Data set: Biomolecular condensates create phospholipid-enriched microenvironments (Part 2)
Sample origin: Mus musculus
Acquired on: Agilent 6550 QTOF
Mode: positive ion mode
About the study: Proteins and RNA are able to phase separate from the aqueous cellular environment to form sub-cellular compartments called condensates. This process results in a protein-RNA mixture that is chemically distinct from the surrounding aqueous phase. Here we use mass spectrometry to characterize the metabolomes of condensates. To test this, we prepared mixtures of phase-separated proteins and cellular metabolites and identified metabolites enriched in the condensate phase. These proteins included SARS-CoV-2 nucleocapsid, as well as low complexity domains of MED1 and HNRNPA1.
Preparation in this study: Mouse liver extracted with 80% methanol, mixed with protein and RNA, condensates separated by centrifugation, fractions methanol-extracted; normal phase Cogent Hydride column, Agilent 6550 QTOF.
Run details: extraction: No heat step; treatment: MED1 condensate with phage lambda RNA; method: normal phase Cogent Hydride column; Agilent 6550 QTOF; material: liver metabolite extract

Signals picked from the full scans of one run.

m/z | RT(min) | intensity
380.1 | 9.08 | 3.0e4
770.6 | 9.08 | 2.4e4
850.6 | 9.08 | 8.7e3
146.0 | 9.10 | 1.2e4
233.1 | 9.11 | 3.2e4
561.1 | 9.13 | 1.7e4
914.5 | 9.13 | 1.1e4
302.0 | 9.14 | 2.8e4
277.1 | 9.14 | 1.1e4
199.2 | 9.14 | 9.3e3
283.2 | 9.14 | 9.1e3
746.6 | 9.18 | 2.9e4
631.1 | 9.20 | 2.0e4
255.2 | 9.21 | 1.9e4
798.6 | 9.21 | 1.3e4
148.1 | 9.23 | 3.4e4
173.1 | 9.23 | 2.0e4
271.2 | 9.23 | 1.5e4
346.1 | 9.24 | 1.8e4
272.1 | 9.24 | 1.8e4
342.0 | 9.26 | 1.5e4
532.3 | 9.28 | 2.8e4
444.4 | 9.28 | 1.8e4
372.3 | 9.28 | 1.8e4
414.3 | 9.28 | 1.7e4
414.4 | 9.28 | 1.6e4
374.3 | 9.28 | 1.5e4
446.3 | 9.28 | 1.4e4
360.3 | 9.28 | 1.3e4
706.5 | 9.29 | 3.0e4
360.2 | 9.29 | 2.9e4
391.3 | 9.29 | 2.9e4
388.3 | 9.29 | 2.7e4
374.3 | 9.29 | 2.6e4
430.4 | 9.29 | 2.3e4
416.3 | 9.29 | 2.3e4
388.3 | 9.29 | 2.0e4
145.1 | 9.29 | 1.9e4
196.1 | 9.29 | 1.9e4
386.3 | 9.29 | 1.9e4
